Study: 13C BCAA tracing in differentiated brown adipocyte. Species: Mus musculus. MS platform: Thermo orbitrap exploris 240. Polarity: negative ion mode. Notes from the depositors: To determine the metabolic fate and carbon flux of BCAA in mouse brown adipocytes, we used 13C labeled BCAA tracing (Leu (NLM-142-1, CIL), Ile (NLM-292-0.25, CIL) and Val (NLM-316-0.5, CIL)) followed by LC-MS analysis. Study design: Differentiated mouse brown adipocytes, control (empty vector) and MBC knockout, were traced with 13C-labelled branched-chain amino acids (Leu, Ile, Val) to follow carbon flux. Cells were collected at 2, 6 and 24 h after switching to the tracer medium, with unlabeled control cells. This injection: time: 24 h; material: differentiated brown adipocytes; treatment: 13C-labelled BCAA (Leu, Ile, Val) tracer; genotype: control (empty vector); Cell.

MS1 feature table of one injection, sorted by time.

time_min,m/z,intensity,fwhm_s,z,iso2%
3.37,202.0730,6.3e5,8,-,-
3.37,181.0636,4.9e5,3,-,-
3.37,481.2574,2.9e5,3,-,-
3.37,836.0098,2.6e5,19,-,-
3.37,248.9794,2.4e5,17,-,-
3.37,224.0076,1.8e5,13,-,-
3.37,784.3376,1.4e5,19,-,-
3.37,250.9765,1.4e5,19,-,-
3.37,199.9704,1.4e5,21,-,-
3.37,515.9924,1.2e5,16,1,71
3.37,783.6725,1.2e5,21,-,-
3.37,382.4856,9.7e4,9,-,-
3.37,291.0755,9.2e4,7,-,-
3.37,697.3303,8.7e4,22,-,-
3.37,677.0003,8.4e4,10,-,-
3.37,834.0134,7.8e4,9,-,-
3.37,801.3400,7.8e4,21,-,-
3.37,487.3057,7.5e4,15,-,-
3.39,215.0329,1.1e6,9,1,32
3.39,370.1075,3.8e5,3,-,-
3.39,229.1346,2.7e5,3,-,-
3.39,695.9989,2.1e5,11,-,-
3.39,462.9894,2.0e5,18,1,65
3.39,837.3412,1.8e5,22,1,-
3.39,199.0493,1.5e5,6,-,-
3.39,783.0070,1.4e5,12,-,-
3.39,246.9823,1.3e5,20,-,-
3.39,676.3331,1.1e5,3,-,-
3.39,802.0056,1.1e5,6,-,-
3.39,357.9810,1.0e5,19,-,-
3.39,551.1820,1.0e5,3,-,-
3.39,358.9796,9.4e4,13,-,-
3.39,202.0933,9.3e4,14,-,-
3.39,210.9317,9.2e4,22,-,-
3.39,347.0813,9.2e4,3,-,-
3.39,641.6636,8.9e4,6,-,-
3.39,299.9857,8.8e4,19,-,-
3.39,491.4878,8.7e4,4,1,-
3.39,490.4897,8.3e4,13,-,-
3.39,427.6537,8.3e4,13,-,-
3.39,426.9880,8.3e4,17,-,-
3.39,407.9888,8.1e4,20,-,-
3.39,305.9768,8.0e4,15,-,-
3.39,426.3221,7.8e4,12,-,-
3.39,802.6711,7.4e4,22,-,-
3.40,193.9791,9.5e5,21,-,-
3.40,197.9733,6.8e5,20,-,-
3.40,208.9346,2.5e5,19,-,-
3.40,499.6562,2.3e5,17,-,-
3.40,106.9228,2.1e5,21,-,-
3.40,301.9829,2.1e5,19,-,-
3.40,330.4816,2.1e5,21,-,-
3.40,694.6676,2.1e5,20,-,-
3.40,356.9824,1.9e5,18,-,-
3.40,838.6727,1.8e5,20,-,-
3.40,836.6755,1.7e5,21,-,-
3.40,331.4801,1.7e5,19,-,-
3.40,198.0176,1.5e5,18,-,-
3.40,327.4860,1.3e5,17,-,-
3.40,358.1270,1.0e5,13,-,-
3.40,461.9908,8.7e4,10,-,-
3.40,489.4910,8.2e4,8,-,-
3.40,383.4844,7.5e4,9,-,-
3.42,144.9700,5.7e5,22,-,-
3.42,125.9464,3.7e5,20,-,-
3.42,328.4846,2.5e5,18,-,-
3.42,108.9198,2.5e5,21,-,-
3.42,74.9402,2.4e5,24,-,-
3.42,498.3251,2.2e5,21,-,-
3.42,333.0916,1.8e5,3,-,-
3.42,409.9858,1.2e5,18,-,-
3.42,269.0508,1.1e5,9,-,-
3.42,202.0950,8.6e4,10,-,-
3.42,110.9169,7.5e4,20,-,-
3.43,123.9493,3.5e5,22,-,-
3.43,355.9839,1.7e5,21,-,-
3.43,354.9855,1.4e5,21,-,-
3.43,496.9937,1.3e5,14,-,-
3.43,127.9435,1.2e5,21,-,-
3.43,91.9667,1.0e5,20,-,-
3.43,500.9877,9.7e4,21,-,-
3.43,692.6703,9.4e4,20,-,-
3.44,165.0768,1.2e6,9,1,-
3.44,87.9726,8.8e5,21,-,-
3.44,89.9697,6.4e5,21,-,-
3.44,281.0547,6.0e5,7,1,30
3.44,329.4831,2.8e5,21,-,-
3.44,696.6644,1.3e5,21,-,-
3.46,190.0371,6.0e5,15,-,-
3.46,500.3220,1.6e5,20,-,-
3.46,693.3362,1.3e5,21,-,-
3.46,251.0402,1.0e5,6,-,-
3.50,157.0273,1.0e6,7,1,38
3.50,288.0858,8.7e5,11,1,31
3.50,498.9907,2.0e5,20,-,-
3.50,273.0749,8.5e4,9,-,-
3.50,835.0116,7.7e4,21,-,-
3.51,225.0245,4.0e5,7,-,-
3.51,181.0718,3.2e5,7,-,-
3.51,121.0507,1.0e5,9,-,-
3.51,224.0280,9.2e4,7,-,-
3.51,195.0300,8.3e4,7,-,-
3.51,221.0840,8.2e4,7,-,-
3.54,694.0019,1.6e5,21,-,-
3.54,272.0697,1.1e5,2,-,-
3.54,785.0035,1.1e5,21,-,-
3.54,800.6745,7.4e4,5,-,-
3.55,839.3383,1.3e5,17,-,-
3.57,199.0380,9.1e5,15,-,-
3.57,229.1346,1.8e5,4,-,-
3.57,837.0085,1.7e5,22,-,-
3.57,497.6593,1.7e5,21,-,-
3.57,303.0855,1.2e5,12,-,-
3.57,835.3445,1.2e5,20,-,-
3.58,840.0040,1.6e5,22,-,-
3.58,207.0800,1.5e5,3,-,-
3.58,785.6693,7.8e4,19,-,-
3.59,174.9642,1.3e5,13,-,-
3.59,136.8632,1.1e5,14,-,-
3.59,836.5091,8.8e4,14,-,-
3.61,190.9487,5.9e5,14,1,16
3.61,170.9855,1.9e5,4,-,-
3.62,100.0314,3.9e5,2,-,-
3.62,179.0487,1.7e5,3,-,-
3.62,838.5063,1.2e5,16,2,-
3.64,208.1286,1.0e6,6,1,-
3.64,202.1080,2.8e5,5,-,-
3.64,252.9417,1.6e5,13,-,-
3.64,837.5077,1.2e5,19,-,-
3.64,134.8662,1.1e5,14,-,-
3.64,126.0309,7.9e4,12,-,-
3.64,835.5108,7.6e4,5,-,-
3.65,132.8679,4.6e5,12,-,-
3.65,198.9545,2.0e5,11,-,-
3.65,136.8633,1.2e5,4,-,-
3.65,206.0822,8.2e4,5,-,-
3.66,188.9516,9.1e5,14,1,-
3.66,162.9824,8.0e5,7,-,-
3.66,117.0554,6.5e5,3,-,-
3.66,135.0759,6.2e5,13,-,-
3.66,128.0354,5.7e5,7,-,-
3.66,117.0194,4.3e5,17,-,-
3.66,120.0569,4.0e5,15,-,-
3.66,116.0354,3.2e5,7,-,-
3.66,118.9926,2.4e5,11,-,-
3.66,134.8649,2.3e5,15,-,-
3.66,165.0193,2.2e5,7,-,-
3.66,88.0040,2.0e5,7,-,-
3.66,102.0197,1.3e5,6,-,-
3.66,330.9192,1.3e5,15,-,-
3.66,205.0289,1.2e5,4,-,-
3.66,145.0507,1.2e5,7,-,-
3.66,194.9886,8.7e4,7,-,-
3.68,75.0088,4.3e5,13,-,-
3.68,168.9894,2.3e5,11,-,-
3.68,267.0908,1.9e5,4,-,-
3.68,158.9105,1.5e5,13,-,-
3.68,212.9792,1.4e5,11,-,-
3.68,131.0350,1.0e5,7,-,-
3.68,244.9855,8.5e4,11,-,-
3.68,118.0511,8.1e4,10,-,-
3.68,160.9076,8.1e4,12,-,-
3.69,134.8947,9.0e5,5,-,-
3.69,155.9112,7.6e5,3,-,-
3.69,158.0492,6.6e5,3,-,-
3.69,157.9082,6.3e5,3,-,-
3.69,332.0593,5.4e5,3,-,-
3.69,156.9123,5.3e5,11,-,-
3.69,170.0239,4.8e5,4,-,-
3.69,202.0722,4.8e5,3,-,-
3.69,167.8367,4.7e5,6,-,-
3.69,129.0558,4.5e5,11,-,-
3.69,169.8338,4.0e5,7,-,-
3.69,136.8917,3.0e5,5,-,-
3.69,251.0792,2.7e5,3,-,-
3.69,323.0403,2.7e5,12,-,-
3.69,202.0704,2.4e5,8,-,-
3.69,146.8668,2.3e5,3,-,-
3.69,163.8403,2.3e5,3,-,-
3.69,224.0678,2.2e5,7,-,-
3.69,96.9698,2.1e5,11,-,-
3.69,290.0632,2.0e5,6,-,-
3.69,108.9020,2.0e5,4,-,-
3.69,360.1242,1.9e5,4,-,-
3.69,334.0563,1.9e5,3,-,-
3.69,144.8697,1.8e5,3,-,-
3.69,287.0556,1.8e5,3,-,-
3.69,158.9092,1.8e5,8,-,-
3.69,171.8319,1.7e5,7,-,-
3.69,96.9221,1.6e5,3,-,-
3.69,172.0210,1.6e5,4,-,-
3.69,159.9054,1.5e5,3,-,-
3.69,287.0635,1.4e5,7,-,-
3.69,110.8991,1.4e5,4,-,-
3.69,300.0398,1.3e5,3,-,-
3.69,272.0544,1.1e5,4,-,-
3.69,365.0147,1.1e5,4,-,-
3.69,245.0798,1.0e5,4,-,-
3.69,323.0226,1.0e5,4,-,-
3.69,164.8396,9.5e4,5,-,-
